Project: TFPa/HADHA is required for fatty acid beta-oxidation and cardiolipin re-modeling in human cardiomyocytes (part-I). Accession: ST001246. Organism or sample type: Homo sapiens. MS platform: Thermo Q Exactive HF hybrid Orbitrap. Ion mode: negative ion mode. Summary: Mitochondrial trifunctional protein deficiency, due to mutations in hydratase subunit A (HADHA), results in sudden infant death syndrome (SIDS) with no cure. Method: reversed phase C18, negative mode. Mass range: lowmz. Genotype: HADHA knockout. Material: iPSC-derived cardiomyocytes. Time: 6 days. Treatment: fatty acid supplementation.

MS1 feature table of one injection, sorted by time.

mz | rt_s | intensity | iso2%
112.9844 | 123 | 1.9e5 | -
212.0509 | 124 | 1.3e5 | -
212.0933 | 125 | 2.1e5 | -
413.2912 | 125 | 1.8e5 | -
562.3132 | 125 | 1.3e5 | -
212.0215 | 126 | 4.4e5 | -
309.2800 | 126 | 3.4e5 | -
512.3958 | 126 | 2.2e5 | -
120.0555 | 127 | 4.1e5 | -
116.9333 | 128 | 1.2e5 | -
243.9530 | 129 | 2.1e5 | -
119.9458 | 130 | 5.0e5 | -
212.0900 | 131 | 4.9e5 | -
215.8969 | 131 | 1.2e5 | -
208.3525 | 131 | 1.2e5 | -
118.0398 | 131 | 5.0e5 | -
109.0395 | 131 | 4.0e5 | -
393.2845 | 131 | 1.5e5 | -
212.0210 | 132 | 5.5e5 | -
130.0399 | 132 | 4.7e5 | -
212.0555 | 132 | 2.2e5 | -
122.0348 | 132 | 2.7e5 | -
211.2279 | 132 | 1.8e5 | -
212.9262 | 132 | 1.7e5 | -
212.1293 | 133 | 7.8e5 | -
123.0552 | 133 | 1.7e5 | -
253.2172 | 133 | 1.4e5 | -
340.2549 | 133 | 4.9e5 | -
260.2827 | 133 | 2.6e5 | -
250.3285 | 133 | 2.3e5 | -
139.0059 | 133 | 2.3e5 | -
326.2390 | 133 | 2.3e5 | -
276.8747 | 133 | 2.0e5 | -
588.5111 | 133 | 1.8e5 | -
316.1042 | 133 | 1.6e5 | -
269.0883 | 133 | 1.5e5 | -
115.9195 | 133 | 9.4e5 | -
304.2572 | 133 | 6.2e5 | -
141.0000 | 133 | 5.6e5 | -
408.2479 | 133 | 4.1e5 | -
293.1759 | 133 | 3.4e5 | -
374.2813 | 133 | 3.2e5 | -
256.3091 | 133 | 2.7e5 | -
355.1582 | 133 | 2.4e5 | -
148.0505 | 133 | 2.3e5 | -
449.3125 | 133 | 2.2e5 | -
491.3597 | 133 | 1.9e5 | -
514.4921 | 134 | 8.3e5 | -
214.0798 | 134 | 6.2e5 | -
132.0192 | 134 | 5.7e5 | -
533.4554 | 134 | 4.5e5 | -
353.2809 | 134 | 3.6e5 | -
254.1149 | 134 | 3.2e5 | -
256.3579 | 134 | 3.0e5 | -
615.4587 | 134 | 3.0e5 | -
260.2771 | 134 | 2.8e5 | -
107.0238 | 134 | 2.3e5 | -
339.2149 | 134 | 2.2e5 | -
108.0191 | 134 | 1.9e5 | -
419.2392 | 134 | 4.7e5 | -
358.1513 | 134 | 3.7e5 | -
351.2207 | 134 | 2.6e5 | -
256.1600 | 134 | 2.6e5 | -
250.3337 | 134 | 2.5e5 | -
587.5083 | 135 | 4.7e5 | -
439.3067 | 135 | 3.8e5 | -
313.1917 | 135 | 2.5e5 | -
413.2221 | 135 | 2.2e5 | -
377.2288 | 135 | 1.2e5 | -
106.0398 | 135 | 6.0e5 | -
121.0395 | 135 | 3.0e5 | -
344.1355 | 135 | 2.6e5 | -
425.2910 | 135 | 1.9e5 | -
324.2237 | 135 | 1.8e5 | -
395.1948 | 135 | 1.8e5 | -
102.9307 | 135 | 1.7e5 | -
131.0351 | 135 | 1.3e5 | -
212.0179 | 136 | 7.9e5 | -
132.0556 | 136 | 3.9e5 | -
431.1933 | 136 | 1.5e5 | -
212.0590 | 137 | 3.4e5 | -
212.0932 | 137 | 1.8e5 | -
901.3644 | 138 | 1.4e5 | -
405.2225 | 138 | 1.0e6 | 7
119.9458 | 138 | 4.9e5 | -
143.9903 | 139 | 2.3e5 | -
121.9428 | 139 | 2.1e5 | -
222.9363 | 140 | 1.4e5 | -
243.9531 | 141 | 1.9e5 | -
127.0001 | 143 | 8.4e5 | -
118.0398 | 143 | 4.7e5 | -
136.8906 | 143 | 2.0e5 | -
143.9904 | 143 | 1.7e5 | -
143.0352 | 143 | 1.2e5 | -
134.8935 | 143 | 6.4e5 | -
375.2752 | 143 | 5.3e5 | -
546.3182 | 144 | 1.7e5 | -
344.1355 | 144 | 2.0e5 | -
365.2461 | 144 | 6.0e5 | -
212.1275 | 144 | 3.8e5 | -
156.9800 | 144 | 3.4e5 | -
299.0061 | 144 | 1.5e5 | -
395.2654 | 144 | 1.5e5 | -
118.9683 | 144 | 1.4e5 | -
137.0345 | 144 | 1.3e5 | -
345.0157 | 145 | 1.5e5 | -
413.2681 | 145 | 1.4e5 | -
381.0095 | 145 | 1.2e5 | -
305.0230 | 145 | 1.2e5 | -
181.0086 | 145 | 3.0e5 | -
212.0557 | 145 | 2.6e5 | -
481.3306 | 145 | 2.3e5 | -
328.9842 | 145 | 2.1e5 | -
286.9737 | 145 | 1.7e5 | -
352.9456 | 145 | 1.5e5 | -
118.9255 | 145 | 1.4e5 | -
270.9425 | 145 | 1.4e5 | -
226.0903 | 145 | 1.3e5 | -
247.0176 | 145 | 1.3e5 | -
325.1843 | 146 | 9.8e5 | -
159.9746 | 146 | 9.2e5 | -
244.0645 | 146 | 8.9e5 | -
293.1759 | 146 | 7.6e5 | -
139.0059 | 146 | 6.4e5 | -
311.1686 | 146 | 5.9e5 | -
184.0427 | 146 | 5.7e5 | -
117.9274 | 146 | 4.8e5 | -
317.2251 | 146 | 4.6e5 | -
280.2645 | 146 | 4.0e5 | -
466.2999 | 146 | 3.6e5 | -
201.0249 | 146 | 3.5e5 | -
114.9328 | 146 | 2.2e5 | -
223.0197 | 146 | 2.2e5 | -
297.1530 | 146 | 2.1e5 | -
439.2838 | 146 | 1.9e5 | -
204.9701 | 146 | 1.7e5 | -
222.0167 | 146 | 1.6e5 | -
469.2163 | 146 | 1.4e5 | -
118.9170 | 146 | 1.3e5 | -
613.5235 | 146 | 7.7e5 | -
349.2360 | 146 | 4.9e5 | -
220.0197 | 146 | 4.5e5 | -
463.3282 | 146 | 4.1e5 | -
377.2365 | 146 | 4.1e5 | -
246.9811 | 146 | 3.9e5 | -
505.3755 | 146 | 3.8e5 | -
339.1986 | 146 | 3.5e5 | -
365.2311 | 146 | 3.0e5 | -
433.3355 | 146 | 2.2e5 | -
419.3199 | 146 | 1.8e5 | -
269.0883 | 146 | 1.8e5 | -
166.0320 | 146 | 1.6e5 | -
265.1480 | 146 | 1.4e5 | -
203.0569 | 146 | 1.4e5 | -
521.2406 | 146 | 1.3e5 | -
439.3065 | 147 | 1.0e6 | -
394.2629 | 147 | 8.5e5 | -
445.2549 | 147 | 7.9e5 | -
358.1512 | 147 | 4.2e5 | -
563.5047 | 147 | 3.4e5 | -
403.2442 | 147 | 2.9e5 | -
425.2912 | 147 | 2.9e5 | -
122.0348 | 147 | 2.6e5 | -
102.9307 | 147 | 2.6e5 | -
431.2392 | 147 | 1.8e5 | -
439.2382 | 147 | 1.7e5 | -
321.2411 | 147 | 1.5e5 | -
417.3223 | 147 | 1.4e5 | -
263.0124 | 147 | 1.4e5 | -
120.0191 | 147 | 1.2e5 | -
327.2541 | 147 | 8.0e5 | -
212.1308 | 147 | 7.9e5 | -
350.2395 | 148 | 1.3e5 | -
449.3124 | 148 | 2.1e5 | -
491.3595 | 148 | 1.8e5 | -
134.8935 | 149 | 6.2e5 | -
212.0967 | 149 | 1.5e5 | -
212.0198 | 149 | 7.5e5 | -
143.9903 | 149 | 1.5e5 | -
165.9782 | 149 | 1.2e5 | -
212.1278 | 149 | 4.7e5 | -
375.2752 | 150 | 1.4e5 | -
304.9399 | 150 | 1.2e5 | -
389.2911 | 151 | 6.0e5 | -
465.3220 | 153 | 2.5e5 | -
391.2630 | 153 | 2.3e5 | -
401.2909 | 153 | 7.5e5 | -
211.2299 | 154 | 1.6e5 | -
212.9242 | 154 | 1.4e5 | -
208.3511 | 155 | 1.3e5 | -
119.9458 | 156 | 5.0e5 | -
116.9333 | 156 | 1.5e5 | -
319.2642 | 156 | 1.4e5 | -
118.0398 | 157 | 4.4e5 | -
212.0590 | 157 | 3.7e5 | -
208.3544 | 157 | 1.2e5 | -
143.9903 | 157 | 2.2e5 | -
120.0555 | 158 | 4.3e5 | -
243.9531 | 159 | 2.0e5 | -
212.0557 | 159 | 2.6e5 | -
222.9363 | 161 | 1.5e5 | -
401.2911 | 161 | 3.2e5 | -
212.0211 | 162 | 4.8e5 | -
212.0174 | 162 | 7.4e5 | -
212.1339 | 163 | 5.2e5 | -
465.3041 | 163 | 1.4e5 | -
119.9458 | 164 | 5.3e5 | -
136.8906 | 164 | 1.7e5 | -
142.0192 | 165 | 2.1e5 | -
121.9428 | 165 | 1.9e5 | -
212.0153 | 165 | 4.9e5 | -
114.9351 | 165 | 3.2e5 | -
242.1760 | 166 | 4.8e5 | -
127.0001 | 166 | 8.0e5 | -
239.0594 | 168 | 5.6e5 | -
223.0278 | 168 | 1.7e5 | -
120.0555 | 168 | 4.2e5 | -
313.0784 | 168 | 2.8e5 | -
212.0966 | 168 | 1.4e5 | -
132.0192 | 169 | 4.6e5 | -
158.9381 | 169 | 1.5e5 | -
379.2619 | 170 | 9.1e5 | 29
109.0395 | 170 | 3.3e5 | -
115.9195 | 170 | 7.3e5 | -
212.1280 | 170 | 5.3e5 | -
120.0555 | 170 | 4.2e5 | -
395.2955 | 170 | 1.7e5 | -
106.0398 | 171 | 5.7e5 | -
132.0556 | 171 | 3.2e5 | -
139.0059 | 171 | 1.2e5 | -
212.1345 | 172 | 3.9e5 | -
118.0399 | 172 | 5.3e5 | -
132.0192 | 172 | 4.7e5 | -
431.1926 | 173 | 1.3e5 | -
143.9145 | 173 | 1.8e5 | -
212.1001 | 174 | 1.3e5 | -
212.0207 | 174 | 6.3e5 | -
212.0519 | 174 | 1.5e5 | -
212.0933 | 175 | 2.6e5 | -
215.8968 | 175 | 1.4e5 | -
157.1224 | 175 | 5.5e5 | -
117.0446 | 175 | 1.4e5 | -
242.1759 | 175 | 6.3e5 | -
136.0505 | 175 | 1.4e5 | -
287.9943 | 175 | 1.3e5 | -
127.0001 | 176 | 1.0e6 | -
139.0059 | 176 | 3.8e5 | -
234.9754 | 176 | 3.3e5 | -
116.9196 | 176 | 2.7e5 | -
212.0967 | 176 | 1.4e5 | -
223.0196 | 176 | 1.4e5 | -
305.0594 | 176 | 1.3e5 | -
120.0555 | 176 | 4.5e5 | -
202.9868 | 176 | 2.9e5 | -
470.1979 | 176 | 2.5e5 | -
220.0197 | 176 | 2.4e5 | -
627.5575 | 176 | 2.4e5 | -
141.0522 | 176 | 1.7e5 | -
270.9426 | 176 | 1.7e5 | -
491.3597 | 177 | 8.6e5 | -
449.3123 | 177 | 8.5e5 | -
212.1309 | 177 | 7.9e5 | -
212.0150 | 177 | 5.9e5 | -
344.1355 | 177 | 5.7e5 | -
141.0001 | 177 | 5.3e5 | -
443.2102 | 177 | 2.7e5 | -
481.3306 | 177 | 1.9e5 | -
133.0395 | 177 | 1.5e5 | -
298.1299 | 177 | 1.5e5 | -
122.0348 | 177 | 2.7e5 | -
302.0885 | 177 | 1.6e5 | -
128.0341 | 178 | 1.4e5 | -
130.0399 | 178 | 4.2e5 | -
188.9710 | 178 | 1.4e5 | -
373.2960 | 179 | 7.6e5 | -
119.9458 | 179 | 4.8e5 | -
243.9531 | 180 | 2.2e5 | -
393.2845 | 180 | 2.5e5 | -
381.3374 | 180 | 1.3e5 | -
212.0145 | 181 | 4.2e5 | -
127.0001 | 182 | 9.1e5 | -
116.9333 | 182 | 1.5e5 | -
212.9248 | 182 | 1.7e5 | -
211.2279 | 183 | 1.9e5 | -
208.3532 | 183 | 1.3e5 | -
112.9844 | 183 | 2.6e5 | -
212.9266 | 183 | 1.8e5 | -
143.9145 | 183 | 1.6e5 | -
467.3380 | 184 | 3.5e5 | -
301.2535 | 184 | 2.7e5 | -
453.3224 | 184 | 1.7e5 | -
121.0283 | 184 | 1.4e5 | -
139.0059 | 184 | 3.9e5 | -
223.0198 | 184 | 1.4e5 | -
118.0035 | 185 | 1.9e5 | -
158.9382 | 185 | 1.8e5 | -
508.3496 | 185 | 1.6e5 | -
342.3014 | 185 | 1.5e5 | -
383.1750 | 185 | 1.5e5 | -
420.3226 | 185 | 1.3e5 | -
399.3115 | 185 | 4.3e5 | -
212.0590 | 185 | 3.9e5 | -
332.2704 | 185 | 1.2e5 | -
122.0347 | 186 | 2.9e5 | -
439.2833 | 186 | 1.7e5 | -
222.0168 | 186 | 1.6e5 | -
415.3068 | 186 | 1.5e5 | -
405.3041 | 186 | 1.4e5 | -
258.2518 | 186 | 1.4e5 | -
449.3127 | 186 | 1.0e6 | -
481.3307 | 186 | 7.1e5 | 46
220.0197 | 186 | 5.1e5 | -
402.3126 | 186 | 5.0e5 | -
284.1814 | 186 | 4.2e5 | -
311.1688 | 186 | 4.1e5 | -
117.9274 | 186 | 3.6e5 | -
529.2737 | 186 | 3.1e5 | -
729.6266 | 186 | 3.0e5 | -
423.2261 | 186 | 2.9e5 | -
687.5800 | 186 | 2.8e5 | -
405.2598 | 186 | 2.4e5 | -
431.1927 | 186 | 2.3e5 | -
114.3292 | 186 | 2.2e5 | -
434.3390 | 186 | 1.6e5 | -
447.2703 | 187 | 1.0e6 | -
139.0059 | 187 | 9.9e5 | -
101.9325 | 187 | 9.5e5 | -
325.1843 | 187 | 9.0e5 | -
468.3148 | 187 | 8.0e5 | -
379.2519 | 187 | 8.0e5 | -
293.1762 | 187 | 7.8e5 | -
341.2227 | 187 | 7.8e5 | -
671.5221 | 187 | 7.5e5 | -
281.9576 | 187 | 6.7e5 | -
284.5794 | 187 | 6.2e5 | -
289.1798 | 187 | 5.9e5 | -
277.5291 | 187 | 5.6e5 | -
156.9800 | 187 | 5.5e5 | -
284.3565 | 187 | 5.5e5 | -
132.0192 | 187 | 5.3e5 | -
343.2856 | 187 | 4.7e5 | -
383.1896 | 187 | 4.2e5 | -
381.3124 | 187 | 4.0e5 | -
339.1996 | 187 | 3.9e5 | -
319.2409 | 187 | 3.8e5 | -
102.9307 | 187 | 3.8e5 | -
304.2453 | 187 | 3.1e5 | -
441.2535 | 187 | 3.0e5 | -
282.2523 | 187 | 2.6e5 | -
473.2827 | 187 | 1.8e5 | -
434.2606 | 187 | 1.5e5 | -
114.3314 | 187 | 1.4e5 | -
114.9329 | 187 | 1.3e5 | -
515.3505 | 187 | 1.2e5 | -
358.1510 | 187 | 5.3e5 | -
343.2197 | 187 | 3.7e5 | -
166.0320 | 187 | 1.4e5 | -
212.1285 | 187 | 7.0e5 | -
135.0347 | 188 | 2.2e5 | -
344.1355 | 188 | 4.5e5 | -
160.9729 | 188 | 3.7e5 | -
450.3149 | 188 | 3.5e5 | -
316.1041 | 188 | 2.2e5 | -
121.9428 | 188 | 2.1e5 | -
181.0086 | 189 | 1.3e5 | -
134.8935 | 190 | 2.9e5 | -
171.0666 | 190 | 1.3e5 | -
246.9811 | 190 | 1.9e5 | -
115.9195 | 191 | 7.9e5 | -
212.1316 | 191 | 7.7e5 | -
222.9363 | 191 | 1.3e5 | -
143.9145 | 193 | 1.3e5 | -
131.0351 | 193 | 1.2e5 | -
212.1283 | 193 | 6.7e5 | -
403.3066 | 194 | 1.0e6 | -
477.3586 | 194 | 3.8e5 | -
212.0170 | 195 | 7.5e5 | -
212.1346 | 195 | 3.8e5 | -
208.3511 | 195 | 1.4e5 | -
115.9195 | 196 | 1.1e6 | -
243.9531 | 196 | 2.3e5 | -
165.0400 | 197 | 5.0e5 | -
314.0781 | 197 | 3.0e5 | -
239.0594 | 197 | 2.6e5 | -
315.0749 | 197 | 1.9e5 | -
655.1602 | 197 | 1.4e5 | -
115.9195 | 198 | 8.8e5 | -
143.9903 | 198 | 1.4e5 | -
215.8967 | 198 | 1.4e5 | -
122.0348 | 199 | 2.6e5 | -
297.2797 | 199 | 2.1e5 | -
276.8744 | 199 | 1.8e5 | -
226.0903 | 199 | 1.3e5 | -
383.1746 | 199 | 1.2e5 | -
331.2674 | 200 | 8.4e5 | -
293.1759 | 200 | 7.9e5 | -
104.9318 | 200 | 7.3e5 | -
358.1511 | 200 | 6.6e5 | -
112.9844 | 200 | 6.4e5 | -
571.1658 | 200 | 6.1e5 | -
